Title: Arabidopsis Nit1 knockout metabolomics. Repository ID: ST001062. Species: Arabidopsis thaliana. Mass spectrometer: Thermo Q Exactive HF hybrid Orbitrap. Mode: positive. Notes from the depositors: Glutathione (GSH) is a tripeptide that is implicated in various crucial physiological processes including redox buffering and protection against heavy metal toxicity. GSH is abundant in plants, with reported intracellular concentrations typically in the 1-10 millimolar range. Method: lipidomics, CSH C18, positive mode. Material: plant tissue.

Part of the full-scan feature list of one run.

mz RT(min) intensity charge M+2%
814.6333 7.38 3.0e6 1 16
810.6792 7.38 1.6e6 1 20
901.5488 7.38 1.1e6 1 22
789.6081 7.38 9.1e5 - -
436.3428 7.38 7.8e5 - -
209.0812 7.38 7.1e5 - -
191.0706 7.38 6.4e5 - -
859.6440 7.39 4.8e6 1 22
710.6671 7.39 4.0e6 1 11
765.6181 7.39 1.8e6 1 19
395.3679 7.39 5.5e5 - -
819.6268 7.40 1.0e6 1 -
423.2749 7.41 5.5e5 - -
859.2525 7.42 1.6e6 1 55
208.0568 7.42 1.2e6 - -
875.7297 7.42 1.1e6 - -
208.3069 7.42 9.8e5 2 -
208.5564 7.42 7.8e5 - -
208.0630 7.42 7.4e5 - -
208.3131 7.42 5.5e5 - -
208.5626 7.42 5.2e5 - -
414.3039 7.42 4.8e5 - -
397.3835 7.42 3.7e6 1 -
808.5501 7.42 3.0e6 1 17
883.2525 7.42 1.3e6 1 55
833.3355 7.42 7.6e5 - -
1072.7708 7.42 7.5e5 1 -
764.6359 7.42 5.9e5 - -
894.0282 7.42 5.5e5 1 -
217.8897 7.43 3.7e6 2 -
217.8966 7.43 2.3e6 2 -
218.1404 7.43 2.3e6 - -
218.1472 7.43 1.6e6 - -
341.3057 7.43 1.4e6 - -
217.1954 7.43 1.0e6 - -
463.4306 7.43 8.7e5 - -
642.6046 7.43 8.1e5 - -
404.7789 7.43 7.0e5 - -
285.2581 7.43 7.0e5 - -
205.1956 7.43 6.5e5 - -
593.2777 7.43 5.9e5 - -
327.3052 7.43 5.9e5 - -
162.1492 7.44 1.7e6 - -
409.3836 7.44 1.4e6 1 -
341.3208 7.44 1.2e6 - -
313.2741 7.44 1.1e6 - -
674.6091 7.44 1.1e6 1 -
597.5458 7.44 1.0e6 1 -
189.1641 7.44 8.5e5 - -
657.5831 7.44 7.3e5 1 -
909.5293 7.44 6.1e5 1 -
203.1799 7.44 6.0e5 - -
259.2425 7.44 5.9e5 - -
477.4464 7.44 5.8e5 - -
543.4937 7.44 5.5e5 - -
643.6085 7.44 5.5e5 - -
747.6814 7.45 2.0e6 1 19
162.1535 7.45 1.0e6 - -
162.4000 7.45 7.6e5 - -
653.5641 7.45 6.9e5 1 -
191.1797 7.45 6.3e5 - -
531.4934 7.45 6.0e5 - -
177.1642 7.45 5.7e5 - -
1000.7583 7.46 6.9e5 1 -
784.6586 7.46 5.1e6 1 15
716.6413 7.46 1.0e6 1 -
214.1058 7.47 6.1e5 - -
216.0950 7.48 1.2e6 - -
214.0995 7.49 1.0e6 - -
789.6149 7.49 9.7e5 1 -
871.7005 7.49 9.0e5 - -
1026.7753 7.49 8.5e5 1 -
1046.7737 7.49 7.2e5 - -
721.5969 7.51 1.8e6 1 13
870.6967 7.51 1.5e6 - -
1051.7291 7.51 1.5e6 1 21
519.4782 7.51 6.0e5 1 -
575.5045 7.51 5.6e5 1 -
763.6771 7.51 5.6e5 1 -
692.6570 7.52 1.5e6 1 14
620.5777 7.54 3.6e6 1 13
647.4604 7.54 3.1e6 1 14
646.5936 7.54 1.6e6 1 -
714.6389 7.54 7.7e5 - -
739.6376 7.55 5.0e5 1 -
680.5993 7.56 1.9e6 1 -
688.6231 7.57 4.0e6 1 12
878.7074 7.57 1.2e6 1 15
744.5945 7.57 7.6e5 1 8
805.6848 7.58 1.1e6 1 20
856.7261 7.58 9.6e5 1 16
209.0812 7.58 8.7e5 1 -
436.3428 7.58 8.6e5 1 -
191.0707 7.58 7.3e5 - -
413.2670 7.59 1.7e6 1 3
747.6822 7.59 1.5e6 1 19
684.6514 7.59 1.2e6 1 -
325.2211 7.59 5.8e5 - -
780.6307 7.60 9.4e5 1 -
706.6345 7.60 9.2e5 1 -
226.9517 7.60 5.3e5 - -
682.6140 7.61 5.5e5 1 18
847.6439 7.63 3.0e6 1 16
876.6471 7.63 6.3e5 1 21
666.6049 7.64 6.0e5 1 -
842.6884 7.66 4.2e6 1 18
822.6233 7.66 2.6e6 1 22
854.6623 7.66 2.1e6 1 13
425.8021 7.66 6.8e5 2 -
413.8021 7.66 8.5e5 - -
383.3679 7.66 7.7e5 1 -
425.3784 7.66 7.1e5 1 -
670.6149 7.66 5.2e5 1 -
850.6314 7.67 4.4e6 1 17
732.6669 7.67 4.3e6 1 16
1046.7880 7.67 8.4e5 1 23
716.6413 7.67 6.4e5 1 -
899.6052 7.67 6.3e5 1 -
795.6768 7.67 5.7e5 - -
775.6282 7.68 1.7e6 1 -
192.1632 7.68 1.6e6 2 -
192.1688 7.68 1.0e6 - -
772.6798 7.68 7.4e5 - -
192.4196 7.68 6.0e5 - -
773.2752 7.68 5.5e5 - -
214.0740 7.69 6.0e5 - -
772.2739 7.69 7.7e5 3 -
771.6761 7.70 4.9e6 - -
151.0756 7.70 3.1e6 1 -
766.6525 7.70 1.6e6 1 -
192.4140 7.70 9.8e5 - -
397.3836 7.70 5.6e5 1 -
177.1641 7.70 5.6e5 - -
546.5261 7.70 5.2e5 - -
191.1070 7.70 5.0e5 - -
522.5617 7.71 3.3e6 1 7
908.7177 7.71 3.3e6 1 15
886.7361 7.71 2.7e6 1 19
789.5945 7.71 1.7e6 1 19
872.6184 7.71 9.0e5 1 -
407.3679 7.71 8.4e5 1 -
816.7235 7.71 8.0e5 1 -
750.6304 7.71 6.9e5 - -
663.6086 7.71 5.2e5 - -
892.2453 7.72 1.0e6 1 70
448.8411 7.72 9.8e5 2 -
751.7130 7.72 6.3e5 1 -
409.3838 7.72 4.9e5 - -
630.5984 7.72 3.9e6 1 13
653.5645 7.72 2.3e6 1 15
162.1492 7.72 8.9e5 - -
769.4901 7.72 7.4e5 1 -
896.6732 7.72 7.2e5 1 -
162.1535 7.72 5.4e5 - -
131.1630 7.73 1.8e6 - -
191.0707 7.73 8.6e5 - -
895.5391 7.73 6.3e5 2 -
882.0281 7.73 5.5e5 2 -
214.0804 7.74 2.2e6 - -
141.0006 7.75 4.5e6 - -
217.0889 7.75 1.1e6 - -
160.0231 7.75 6.1e5 - -
628.5893 7.75 4.9e5 - -
800.7296 7.78 1.6e6 1 20
633.5443 7.78 7.6e5 1 -
226.9517 7.78 6.3e5 - -
324.2174 7.78 3.6e6 - -
784.5503 7.78 3.2e6 1 13
646.5935 7.78 2.0e6 1 -
413.2670 7.78 1.9e6 1 -
700.6087 7.78 1.2e6 1 -
805.6847 7.78 1.1e6 1 28
705.5651 7.78 9.1e5 1 -
821.6282 7.78 7.1e5 - -
722.6465 7.78 6.4e5 1 -
747.6822 7.78 5.8e5 1 -
816.6729 7.78 5.4e5 1 -
392.7787 7.78 5.3e5 - -
462.8572 7.78 5.3e5 2 -
782.7183 7.78 5.0e5 1 -
789.6175 7.80 7.8e5 1 -
785.6652 7.80 5.6e5 1 -
835.6440 7.82 2.5e6 1 19
830.6887 7.83 2.8e6 1 13
775.6800 7.83 1.9e6 1 13
770.7248 7.83 1.2e6 1 19
395.3679 7.83 9.4e5 1 20
436.3427 7.83 8.9e5 - -
694.6724 7.83 7.4e5 1 -
325.2210 7.83 7.1e5 - -
656.5837 7.83 5.6e5 1 -
397.3836 7.87 4.3e6 1 6
782.6461 7.87 1.9e6 1 -
690.6388 7.87 1.6e6 1 10
1002.7751 7.87 1.0e6 1 26
711.6710 7.87 1.0e6 - -
575.5048 7.87 7.0e5 1 -
632.5988 7.87 6.7e5 1 -
765.6186 7.87 4.9e5 1 -
680.6568 7.88 1.8e6 1 13
813.6229 7.88 1.4e6 1 21
586.5931 7.88 1.4e6 1 11
854.6653 7.88 1.3e6 1 -
409.3836 7.88 8.1e5 - -
551.5560 7.88 8.0e5 1 -
685.6656 7.88 5.3e5 1 -
597.4891 7.89 1.9e6 1 -
595.4733 7.89 1.7e6 1 -
710.6670 7.89 1.9e6 - -
896.6746 7.89 1.1e6 1 12
747.6088 7.89 1.0e6 1 -
1032.8418 7.89 7.5e5 1 -
715.6403 7.89 6.8e5 - -
808.5502 7.89 5.3e5 1 -
214.1057 7.91 5.8e5 - -
784.6616 7.92 1.8e6 1 21
227.3106 7.93 1.1e6 2 -
789.6180 7.93 1.0e6 1 -
304.2098 7.93 5.3e5 - -
957.2726 7.94 2.6e6 1 83
226.5611 7.94 2.5e6 1 -
933.2730 7.94 2.5e6 - -
934.2703 7.94 2.3e6 1 43
226.8111 7.94 2.2e6 - -
227.0607 7.94 2.0e6 2 -
226.5683 7.94 1.6e6 - -
226.8184 7.94 1.4e6 2 -
907.3460 7.94 1.3e6 1 -
227.0679 7.94 1.2e6 2 -
732.6480 7.94 1.0e6 1 10
209.0811 7.94 1.0e6 - -
749.6242 7.94 9.3e5 - -
191.0706 7.94 9.2e5 - -
891.2392 7.94 8.3e5 1 76
750.6272 7.94 7.6e5 - -
494.5306 7.94 5.8e5 - -
907.3976 7.94 5.4e5 - -
144.1750 7.95 6.2e5 - -
214.1019 7.96 1.3e6 - -
226.9517 7.97 5.5e5 - -
747.6823 7.97 5.0e5 1 -
413.2668 7.98 1.7e6 1 -
842.6650 7.99 1.1e6 1 19
163.1331 7.99 1.9e6 - -
636.5726 7.99 7.0e5 1 -
878.5208 7.99 6.7e5 2 -
922.7334 8.01 2.5e6 1 19
900.7514 8.02 2.2e6 1 22
623.6823 8.02 2.0e6 1 13
867.6484 8.02 1.3e6 1 20
558.5594 8.02 8.7e5 1 -
637.6982 8.02 5.7e5 1 -
581.6362 8.02 5.2e5 1 -
214.1008 8.04 1.3e6 - -
862.6935 8.04 4.4e6 1 19
784.6616 8.04 1.9e6 1 16
206.0897 8.04 1.3e6 - -
1027.7437 8.04 9.8e5 1 22
1022.7885 8.06 2.4e6 1 26
669.6158 8.06 9.0e5 - -
1048.8034 8.06 5.3e5 1 -
131.1629 8.07 1.9e6 - -
625.5777 8.08 4.2e6 1 9
670.6362 8.08 3.6e6 1 14
383.3678 8.08 2.6e6 1 -
883.0372 8.08 1.1e6 2 -
160.6480 8.08 1.0e6 - -
197.0811 8.08 7.7e5 - -
160.6523 8.08 7.7e5 - -
151.8888 8.08 6.7e5 - -
702.6398 8.08 5.3e5 - -
413.8020 8.08 5.0e5 2 -
397.3472 8.08 4.9e5 - -
819.6272 8.09 3.4e6 1 21
663.5337 8.09 1.8e6 1 -
830.6889 8.09 1.6e6 1 22
823.6433 8.09 1.5e6 1 18
715.5472 8.09 1.1e6 1 -
191.0707 8.09 7.4e5 - -
247.1670 8.09 5.7e5 - -
760.6614 8.09 8.1e5 1 16
844.7041 8.09 8.1e5 1 -
705.5189 8.09 7.7e5 1 30
835.6438 8.11 6.6e5 1 -
730.6508 8.11 6.3e5 - -
765.6184 8.11 5.8e5 1 -
749.6248 8.12 1.2e6 1 15
708.6309 8.14 1.5e6 1 -
414.2704 8.15 5.2e5 - -
216.9232 8.15 4.9e5 - -
214.1022 8.17 1.3e6 - -
413.2670 8.17 2.0e6 - -
302.1450 8.17 1.3e6 - -
951.7282 8.17 9.6e5 1 25
226.9517 8.17 5.4e5 - -
722.6305 8.19 5.6e5 1 -
710.6462 8.20 8.7e5 1 15
141.0006 8.21 4.1e6 - -
214.0805 8.21 1.7e6 - -
214.0743 8.21 5.9e5 - -
966.2651 8.22 6.5e5 - -
967.2659 8.22 6.4e5 1 51
597.4890 8.23 5.3e6 - -
688.6408 8.23 3.7e6 1 13
784.5502 8.23 8.6e5 1 21
720.6524 8.23 4.9e5 - -
846.2945 8.24 1.0e6 1 71
598.4922 8.25 2.1e6 - -
599.5034 8.25 1.1e6 1 -
595.4724 8.26 1.1e6 - -
694.6363 8.26 1.0e6 1 -
646.6145 8.26 7.9e5 1 -
401.2904 8.28 2.2e6 1 -
640.5886 8.28 6.3e5 - -
695.6135 8.29 2.2e6 1 19
425.3784 8.29 2.0e6 1 -
663.6086 8.29 1.1e6 1 -
768.7243 8.29 5.7e5 1 -
553.4415 8.30 3.6e6 1 10
859.7249 8.30 2.2e6 1 -
268.2191 8.30 1.5e6 2 -
882.7348 8.30 9.1e5 1 -
878.6621 8.30 7.2e5 1 -
812.5807 8.30 6.5e5 - -
134.3618 8.30 5.6e5 - -
444.3755 8.30 5.4e5 - -
134.1071 8.30 5.1e5 - -
462.8571 8.30 4.9e5 - -
595.4888 8.31 9.1e5 1 -
445.3821 8.31 6.4e5 - -
179.4152 8.31 5.0e6 - -
381.3521 8.31 4.0e6 1 -
327.3051 8.31 3.6e6 1 -
179.4203 8.31 3.3e6 - -
203.1798 8.31 3.2e6 - -
177.1641 8.31 3.1e6 - -
858.7230 8.31 2.9e6 - -
391.3364 8.31 2.6e6 1 -
273.2580 8.31 2.5e6 - -
463.4306 8.31 2.3e6 - -
285.2580 8.31 2.2e6 1 -
743.6826 8.31 2.2e6 - -
236.1680 8.31 2.2e6 - -
545.5090 8.31 1.9e6 1 -
257.2267 8.31 1.9e6 - -
749.6231 8.31 1.7e6 - -
325.2895 8.31 1.7e6 1 -
750.6280 8.31 1.5e6 1 -
449.4148 8.31 1.5e6 - -
271.2424 8.31 1.4e6 - -
457.3837 8.31 1.3e6 - -
355.3365 8.31 1.2e6 1 -
744.7014 8.31 1.2e6 - -
745.7059 8.31 1.1e6 - -
489.4463 8.31 1.1e6 - -
299.2738 8.31 1.1e6 - -
864.6771 8.31 1.1e6 - -
532.4968 8.31 1.0e6 - -
491.4619 8.31 9.1e5 1 -
134.3586 8.31 8.5e5 - -
573.5396 8.31 8.1e5 - -
175.1484 8.31 8.0e5 - -
716.3178 8.31 7.5e5 - -
367.3365 8.31 7.4e5 - -
170.4055 8.31 7.3e5 - -
673.5932 8.31 7.3e5 - -
435.3991 8.31 7.0e5 - -
711.4109 8.31 6.2e5 - -
717.0116 8.31 5.7e5 1 -
151.1484 8.31 5.4e5 - -
409.3835 8.32 4.8e6 1 -
217.1954 8.32 3.8e6 1 -
149.1328 8.32 3.5e6 - -
259.2425 8.32 3.3e6 1 -
189.1640 8.32 3.0e6 - -
191.1796 8.32 2.8e6 - -
599.5554 8.32 2.8e6 1 -
395.3678 8.32 2.7e6 1 -
717.6001 8.32 2.6e6 1 -
407.3678 8.32 2.6e6 1 -
205.1955 8.32 2.4e6 1 -
245.2267 8.32 2.1e6 - -
231.2111 8.32 2.0e6 1 -
135.1170 8.32 1.6e6 - -
339.3052 8.32 1.5e6 - -
137.1327 8.32 1.4e6 - -
475.4308 8.32 1.3e6 1 -
461.4150 8.32 1.1e6 1 -
161.1327 8.32 1.1e6 - -
219.2110 8.32 1.1e6 - -
287.2738 8.32 1.0e6 - -
423.3991 8.32 1.0e6 1 -
413.3207 8.32 9.4e5 - -
831.5048 8.32 8.9e5 1 -
350.2548 8.32 8.7e5 - -
133.1013 8.32 8.6e5 - -
712.6409 8.32 8.2e5 1 -
769.4872 8.32 8.0e5 - -
243.2110 8.32 7.6e5 - -
571.5243 8.32 7.2e5 - -
